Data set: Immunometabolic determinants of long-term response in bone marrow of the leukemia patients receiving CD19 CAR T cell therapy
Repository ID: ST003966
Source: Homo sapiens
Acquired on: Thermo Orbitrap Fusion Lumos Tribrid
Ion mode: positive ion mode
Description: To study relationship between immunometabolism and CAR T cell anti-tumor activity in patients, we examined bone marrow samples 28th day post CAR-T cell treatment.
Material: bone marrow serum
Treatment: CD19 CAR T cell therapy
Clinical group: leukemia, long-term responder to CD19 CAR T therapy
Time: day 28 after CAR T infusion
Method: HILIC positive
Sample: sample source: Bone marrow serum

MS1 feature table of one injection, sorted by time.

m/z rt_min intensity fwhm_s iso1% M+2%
136.9402 6.89 1.9e8 5 2 15
430.8712 6.89 3.2e7 5 9 34
528.8480 6.89 2.5e7 4 10 41
238.9133 6.89 3.0e6 5 - -
362.9048 6.89 2.1e6 6 9 31
626.8251 6.90 9.7e6 4 11 43
336.8903 6.90 6.5e6 5 7 5
724.8016 6.90 2.6e6 4 18 55
112.8957 6.92 2.3e6 6 - -
316.9204 6.93 6.9e6 7 - -
176.8753 6.93 4.2e6 8 - -
176.0109 6.94 5.5e7 4 8 7
218.9433 6.94 5.4e6 5 - -
267.1106 6.94 3.1e6 3 12 7
229.1547 6.96 4.2e6 10 12 -
138.0549 6.97 6.6e7 3 8 -
144.1018 6.99 3.1e6 14 7 -
150.0583 7.00 8.0e6 4 5 4
133.0318 7.00 2.1e6 4 5 5
106.0862 7.03 3.4e6 8 5 -
282.1197 7.04 6.9e6 3 11 1
157.0971 7.05 2.3e7 5 8 -
85.0282 7.09 2.8e6 2 - -
235.1804 7.10 9.8e6 24 14 -
204.1225 7.12 3.9e8 5 10 1
226.1044 7.12 8.1e6 5 10 -
160.0964 7.12 7.2e6 6 7 -
242.0783 7.12 3.0e6 5 8 8
85.0281 7.13 5.4e6 4 5 -
264.1591 7.17 9.5e6 15 16 -
104.0705 7.19 6.7e6 7 4 -
72.0808 7.21 4.2e6 2 - -
80.1309 7.23 4.5e7 2 7 -
158.0672 7.23 6.4e6 3 5 -
219.0265 7.23 3.6e6 5 8 7
196.0231 7.24 2.8e6 5 5 8
203.0526 7.25 4.3e7 3 7 1
118.0862 7.25 1.6e7 5 6 -
180.0492 7.25 1.5e7 4 4 -
76.0757 7.25 9.1e6 3 3 -
72.0807 7.25 9.0e6 4 5 -
383.1157 7.25 3.7e6 3 13 3
126.1364 7.26 1.0e8 5 0 1
80.1310 7.26 6.8e7 2 3 -
127.1397 7.26 5.7e6 5 2 -
170.1004 7.28 1.3e8 3 5 -
162.0502 7.28 1.9e7 3 - -
399.2146 7.28 1.1e7 2 - -
317.2117 7.28 8.3e6 2 - -
481.2176 7.28 6.0e6 2 - -
244.0534 7.28 3.5e6 3 - -
309.1614 7.28 2.5e6 2 - -
169.0942 7.28 2.2e6 3 - -
334.1066 7.29 1.0e8 2 10 1
416.1097 7.29 2.6e7 3 9 -
252.1035 7.29 2.5e7 3 8 -
498.1125 7.29 1.9e7 3 14 -
326.0564 7.29 1.4e7 2 7 -
490.0620 7.29 3.2e6 3 - -
408.0596 7.29 3.1e6 2 - -
226.0452 7.29 2.0e6 3 - -
580.1156 7.30 1.0e7 2 16 -
662.1183 7.30 3.7e6 2 - -
160.0345 7.31 2.2e7 3 5 -
324.0407 7.31 2.0e7 3 9 -
116.0706 7.31 1.1e7 3 6 -
406.0438 7.31 5.8e6 3 - -
202.0311 7.31 5.7e6 3 - -
242.0377 7.31 5.5e6 3 - -
570.0494 7.31 3.7e6 3 - -
284.0343 7.31 3.2e6 3 - -
135.0028 7.32 6.8e6 9 - -
488.0466 7.32 6.2e6 3 13 -
244.9541 7.32 2.0e6 6 - -
178.2882 7.32 5.7e6 4 - -
720.0149 7.34 2.0e6 6 47 -
268.9815 7.34 8.1e6 8 - -
299.0092 7.34 7.4e6 8 - -
269.0122 7.34 5.4e6 7 - -
269.0206 7.34 3.3e6 7 - -
186.9855 7.34 3.1e6 9 - -
187.0032 7.34 3.0e6 6 - -
270.0017 7.35 8.7e7 7 19 -
188.9995 7.35 4.9e6 8 - -
254.9828 7.35 2.2e6 8 - -
392.0166 7.36 4.3e6 2 - -
351.0015 7.37 4.0e8 7 9 2
433.0045 7.37 3.7e8 7 11 2
515.0073 7.37 1.9e8 7 13 4
597.0107 7.37 6.5e7 7 17 4
679.0131 7.37 2.6e7 7 20 5
761.0160 7.37 1.6e7 7 23 6
228.0106 7.37 4.6e6 3 - -
268.9986 7.38 1.3e9 8 - -
186.9954 7.38 5.6e8 8 5 -
333.9922 7.38 7.5e6 3 - -
497.9979 7.38 2.3e6 3 - -
104.9923 7.39 3.2e8 8 2 -
169.9858 7.39 7.0e6 3 - -
251.9890 7.39 4.5e6 2 - -
